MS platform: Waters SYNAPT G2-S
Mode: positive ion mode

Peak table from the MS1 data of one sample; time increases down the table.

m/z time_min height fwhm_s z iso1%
552.506 14.32 4.9e2 13 - -
793.497 14.32 4.6e2 6 - -
599.506 14.32 4.4e2 8 - -
570.455 14.32 4.2e2 14 - -
915.692 14.32 3.6e2 8 - -
826.566 14.32 3.4e2 7 - -
886.716 14.32 3.4e2 14 - -
629.470 14.32 3.2e2 4 - -
721.501 14.32 2.9e2 5 - -
780.670 14.32 2.8e2 6 - -
727.548 14.32 2.7e2 10 - -
841.609 14.32 2.5e2 5 - -
967.735 14.32 2.0e2 5 - -
925.707 14.33 6.1e2 14 - -
760.571 14.33 6.1e2 5 - -
926.701 14.33 6.1e2 23 - -
338.342 14.33 5.3e2 26 - -
923.499 14.33 5.1e2 7 - -
597.485 14.33 5.1e2 13 - -
540.448 14.33 4.8e2 10 - -
813.504 14.33 4.7e2 4 - -
795.686 14.33 4.4e2 8 - -
715.546 14.33 4.0e2 7 - -
947.802 14.33 3.8e2 10 - -
343.293 14.33 3.0e2 5 - -
814.605 14.33 2.7e2 4 - -
325.270 14.33 2.2e2 5 - -
908.527 14.34 5.3e2 19 - -
621.334 14.34 5.2e2 23 - -
929.551 14.34 4.6e2 5 - -
760.582 14.34 4.5e2 5 - -
926.688 14.34 4.5e2 8 - -
923.687 14.34 4.0e2 24 - -
325.215 14.34 3.4e2 6 - -
959.728 14.34 3.3e2 7 - -
901.500 14.34 3.3e2 6 - -
531.407 14.34 3.1e2 4 - -
907.699 14.34 3.0e2 11 - -
124.087 14.37 4.0e2 17 - -
930.760 14.37 3.9e2 5 - -
863.669 14.37 3.6e2 7 - -
942.695 14.37 2.9e2 7 - -
443.334 14.37 2.6e2 7 - -
950.790 14.37 2.1e2 4 - -
667.532 14.39 4.6e2 6 - -
268.266 14.39 4.3e2 5 - -
871.742 14.39 3.6e2 5 - -
139.124 14.39 3.3e2 9 - -
772.614 14.40 5.2e2 10 1 54
953.755 14.40 4.3e2 10 - -
468.376 14.40 3.6e2 6 - -
899.697 14.40 3.0e2 4 - -
936.732 14.40 2.7e2 6 - -
301.211 14.40 2.2e2 5 - -
496.418 14.40 3.5e2 8 - -
686.516 14.40 3.4e2 5 - -
519.401 14.40 2.1e2 2 - -
968.712 14.40 2.1e2 4 - -
839.568 14.41 4.8e2 6 - -
817.568 14.41 3.3e2 3 - -
887.718 14.41 2.3e2 6 - -
311.293 14.41 2.1e2 3 - -
945.769 14.41 4.5e2 3 - -
945.714 14.41 4.3e2 12 - -
901.709 14.41 4.1e2 14 - -
494.393 14.41 3.9e2 3 - -
549.488 14.41 3.3e2 12 - -
794.690 14.41 2.8e2 4 - -
983.725 14.41 1.9e2 1 - -
955.741 14.41 4.6e2 4 - -
926.527 14.41 3.5e2 3 - -
935.732 14.41 3.3e2 5 - -
687.516 14.41 3.2e2 4 - -
277.215 14.41 2.6e2 2 - -
984.726 14.41 2.4e2 2 - -
790.552 14.41 2.2e2 2 - -
853.646 14.41 2.1e2 3 - -
912.731 14.42 5.6e2 10 - -
672.525 14.42 5.1e2 13 - -
327.235 14.42 4.4e2 6 - -
788.595 14.42 4.3e2 2 - -
907.697 14.42 4.1e2 2 - -
725.507 14.42 4.0e2 4 - -
957.684 14.42 3.3e2 8 - -
837.656 14.42 3.3e2 8 - -
531.406 14.42 1.9e2 2 - -
716.549 14.43 5.8e2 13 - -
838.567 14.43 5.0e2 4 - -
170.129 14.43 3.7e2 37 - -
864.575 14.43 3.7e2 5 - -
658.511 14.43 2.8e2 7 - -
941.700 14.43 5.3e2 29 1 63
883.701 14.43 4.9e2 9 - -
339.288 14.43 2.0e2 4 - -
421.347 14.44 4.1e2 2 - -
954.753 14.44 3.6e2 3 - -
383.311 14.44 2.7e2 3 - -
908.539 14.44 2.6e2 2 - -
841.587 14.44 2.0e2 5 - -
686.518 14.44 6.0e2 6 - -
944.718 14.44 3.9e2 2 - -
969.731 14.44 3.7e2 6 - -
887.731 14.44 3.1e2 5 - -
913.728 14.44 2.9e2 5 - -
946.715 14.44 2.8e2 6 - -
468.385 14.44 2.3e2 2 - -
527.386 14.44 2.2e2 3 - -
985.700 14.44 2.0e2 2 - -
792.672 14.44 6.0e2 2 - -
643.525 14.44 5.1e2 5 - -
167.155 14.44 4.3e2 6 - -
835.531 14.44 4.2e2 2 - -
788.608 14.44 4.0e2 2 - -
923.678 14.44 3.0e2 3 - -
958.699 14.44 1.9e2 3 - -
943.694 14.45 5.5e2 2 1 73
684.504 14.45 5.3e2 6 - -
836.545 14.45 5.1e2 5 - -
643.529 14.45 4.8e2 2 - -
111.092 14.45 4.6e2 8 - -
381.250 14.45 4.3e2 8 - -
749.518 14.45 3.6e2 6 - -
923.703 14.45 3.4e2 4 - -
761.593 14.45 3.3e2 4 - -
383.220 14.45 2.9e2 3 - -
611.352 14.45 2.9e2 5 - -
908.528 14.45 2.5e2 3 - -
937.735 14.45 2.3e2 3 - -
710.139 14.45 2.3e2 4 - -
541.418 14.45 2.1e2 3 - -
965.703 14.45 1.7e2 3 - -
840.568 14.45 5.0e2 6 1 55
953.741 14.45 3.8e2 4 - -
329.318 14.45 3.8e2 6 - -
825.588 14.45 3.5e2 3 - -
887.541 14.45 3.1e2 3 - -
603.590 14.45 3.0e2 3 - -
815.598 14.45 3.0e2 3 - -
862.655 14.45 2.8e2 3 - -
948.798 14.45 2.5e2 4 - -
799.568 14.45 2.4e2 4 - -
199.180 14.45 2.2e2 3 - -
827.572 14.45 2.2e2 3 - -
672.533 14.46 4.0e2 4 - -
421.341 14.46 2.8e2 1 - -
301.211 14.46 2.6e2 5 - -
749.503 14.46 2.1e2 3 - -
652.538 14.46 2.1e2 3 - -
931.695 14.46 1.8e2 2 - -
943.710 14.47 6.2e2 23 1 64
927.694 14.47 5.3e2 6 - -
660.505 14.47 2.8e2 4 - -
133.086 14.47 2.5e2 2 - -
900.698 14.47 2.3e2 4 - -
668.530 14.47 4.6e2 4 - -
325.213 14.49 4.0e2 6 - -
327.232 14.49 3.2e2 4 - -
510.686 14.49 5.2e2 3 - -
400.376 14.49 4.1e2 3 - -
523.354 14.49 5.2e2 4 - -
901.519 14.49 4.9e2 5 - -
913.576 14.49 4.2e2 5 - -
171.149 14.49 4.1e2 6 - -
534.652 14.50 4.9e2 5 2 98
909.721 14.50 4.7e2 2 - -
625.359 14.50 3.4e2 4 - -
788.587 14.50 3.8e2 2 1 78
926.686 14.50 2.5e2 4 - -
139.123 14.50 1.9e2 5 - -
170.129 14.51 3.5e2 4 - -
1021.370 14.51 3.3e2 4 - -
814.565 14.53 4.6e2 4 - -
421.289 14.53 4.7e2 5 - -
256.964 14.53 4.1e2 6 - -
263.239 14.53 2.3e2 5 - -
